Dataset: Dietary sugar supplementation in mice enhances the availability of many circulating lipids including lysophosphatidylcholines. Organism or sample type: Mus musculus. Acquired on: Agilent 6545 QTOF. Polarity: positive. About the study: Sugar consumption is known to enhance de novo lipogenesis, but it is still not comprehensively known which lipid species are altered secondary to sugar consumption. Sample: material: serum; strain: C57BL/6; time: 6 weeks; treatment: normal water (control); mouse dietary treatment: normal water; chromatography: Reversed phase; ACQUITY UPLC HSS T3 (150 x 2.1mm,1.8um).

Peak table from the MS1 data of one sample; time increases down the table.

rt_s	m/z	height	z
828	326.3	2.9e2	-
828	599.4	2.9e2	-
831	660.7	3.7e2	-
831	660.5	2.8e2	-
831	482.5	4.6e2	-
831	456.8	3.4e2	-
832	528.4	3.5e2	-
832	374.9	2.6e2	-
833	352.4	6.1e2	-
833	214.9	3.2e2	-
834	517.4	3.5e2	-
834	892.5	3.4e2	-
834	352.9	2.8e2	-
836	936.6	2.7e2	-
840	704.5	3.3e2	-
840	339.3	3.5e2	-
841	616.5	4.4e2	-
842	804.5	4.6e2	-
842	660.8	4.8e2	-
842	224.9	4.3e2	-
844	484.4	3.9e2	-
844	708.5	2.9e2	-
846	366.4	4.6e2	-
846	352.9	3.9e2	-
848	892.5	3.8e2	-
848	572.9	3.5e2	-
850	704.5	3.1e2	-
850	829.6	1.2e3	1
850	825.5	6.6e2	-
850	572.4	4.3e2	-
850	660.5	3.5e2	-
850	716.4	3.3e2	-
850	344.3	3.2e2	-
850	440.4	2.6e2	-
851	842.6	6.8e2	1
851	219.2	1.7e3	-
852	848.5	3.5e2	-
853	220.2	4.2e2	-
853	434.8	2.5e2	-
854	304.3	3.2e2	-
855	515.4	3.3e2	-
856	412.4	2.7e2	-
858	572.9	3.6e2	-
858	805.6	2.6e2	-
860	286.9	5.2e2	-
861	892.5	2.9e2	-
862	236.9	2.8e2	-
863	670.5	3.3e2	-
864	936.6	2.3e2	-
864	740.5	4.1e2	-
864	440.4	3.3e2	-
866	701.6	8.0e2	1
868	781.6	4.6e2	-
869	572.9	2.5e2	-
870	456.8	2.7e2	-
870	780.6	1.1e3	-
870	528.4	4.0e2	-
871	227.0	3.2e2	-
871	751.6	7.6e2	-
872	638.8	4.1e2	-
872	682.8	3.1e2	-
872	284.3	4.5e2	-
874	752.6	4.4e2	-
874	804.6	1.1e3	1
874	760.5	4.5e2	-
876	704.5	2.4e2	-
877	854.6	8.0e2	-
878	824.6	5.1e2	-
878	660.5	3.6e2	-
879	804.6	7.7e2	-
879	855.6	4.4e2	-
880	776.2	4.4e2	-
880	803.2	3.5e2	-
880	224.9	4.4e2	-
881	554.4	4.5e2	-
881	264.9	1.2e3	-
881	621.5	4.6e2	-
883	519.4	1.7e3	1
884	501.4	5.1e2	-
884	892.5	3.3e2	-
884	606.5	1.8e3	1
884	541.4	1.4e3	1
884	620.5	9.7e2	-
884	191.1	4.6e2	-
886	876.6	1.4e3	1
886	881.5	1.2e3	1
886	859.5	9.0e2	1
886	903.5	5.0e2	1
887	599.5	1.4e3	1
888	621.6	7.7e2	1
888	701.7	1.1e3	1
889	652.5	8.7e2	1
889	551.3	4.9e2	-
890	638.4	1.8e3	1
890	362.3	1.3e3	1
890	731.7	5.1e2	-
890	727.7	4.7e2	1
890	616.8	3.1e2	-
891	388.4	1.3e3	1
892	284.3	3.5e2	-
892	760.5	3.8e2	-
892	660.5	2.9e2	-
893	224.9	3.3e2	-
893	716.4	3.7e2	-
893	528.4	3.1e2	-
894	704.5	3.0e2	-
895	830.6	1.8e3	1
895	858.5	3.4e2	-
895	575.5	7.9e2	1
895	852.6	5.7e2	1
895	835.5	3.9e2	-
896	730.5	3.0e2	-
896	857.5	5.9e2	-
896	445.4	3.5e2	-
897	522.5	1.8e3	1
897	469.4	1.1e3	1
897	444.4	4.1e2	-
897	536.5	1.3e3	1
897	697.5	9.1e2	1
898	675.4	5.3e2	-
898	711.5	5.3e2	1
898	754.6	5.9e2	1
898	435.4	4.5e2	-
898	691.4	4.1e2	-
898	907.5	3.2e2	-
898	902.6	3.1e2	-
899	653.4	5.3e2	-
901	804.6	3.2e2	-
902	449.4	3.7e2	-
902	283.3	8.0e2	-
903	528.4	4.2e2	-
903	305.3	4.1e2	-
903	284.3	3.5e2	-
903	304.3	1.1e3	-
903	682.8	2.4e2	-
905	304.3	9.4e2	-
905	704.5	2.9e2	-
907	792.6	5.3e2	-
909	445.4	3.1e2	-
910	716.4	3.3e2	-
911	616.5	5.2e2	-
911	1400.8	4.4e2	-
911	224.9	3.7e2	-
911	1422.8	3.7e2	1
911	748.5	3.2e2	-
911	778.5	4.5e2	-
911	388.4	3.6e2	-
911	284.3	2.8e2	-
912	736.6	4.0e2	-
915	870.5	3.0e2	-
915	978.5	3.4e2	-
916	803.5	9.0e2	-
916	829.6	4.3e2	-
916	469.4	4.1e2	-
916	660.5	4.2e2	-
917	907.5	4.7e2	1
917	902.6	4.6e2	-
917	625.5	4.2e2	-
917	553.4	3.4e2	-
917	802.5	1.8e3	-
918	828.6	6.9e2	-
918	618.5	4.3e2	-
918	716.4	4.0e2	-
918	531.4	3.7e2	-
919	758.6	4.8e2	-
919	734.6	4.3e2	-
919	440.4	3.9e2	-
920	286.9	4.5e2	-
920	704.5	3.7e2	-
922	332.3	1.0e3	1
923	447.3	4.2e2	-
925	422.4	5.2e2	-
926	227.0	2.3e2	-
927	513.3	6.3e2	-
929	572.4	4.6e2	-
929	224.9	4.6e2	-
930	284.3	3.2e2	-
930	804.6	9.6e2	1
930	543.4	6.0e2	-
931	502.4	1.8e3	1
931	607.5	5.3e2	-
932	542.4	1.5e3	-
932	551.5	6.1e2	-
932	704.5	3.6e2	-
932	864.5	2.7e2	-
933	486.4	6.2e2	-
933	464.4	5.7e2	-
934	660.5	3.9e2	-
937	660.5	3.4e2	-
938	528.4	3.8e2	-
938	758.6	2.9e2	-
939	284.3	4.6e2	-
939	740.6	4.1e2	-
940	744.5	5.0e2	-
940	832.6	2.4e2	-
940	429.4	1.0e3	-
941	704.5	5.7e2	-
941	778.5	3.4e2	-
941	756.6	1.5e3	1
942	744.5	6.7e2	-
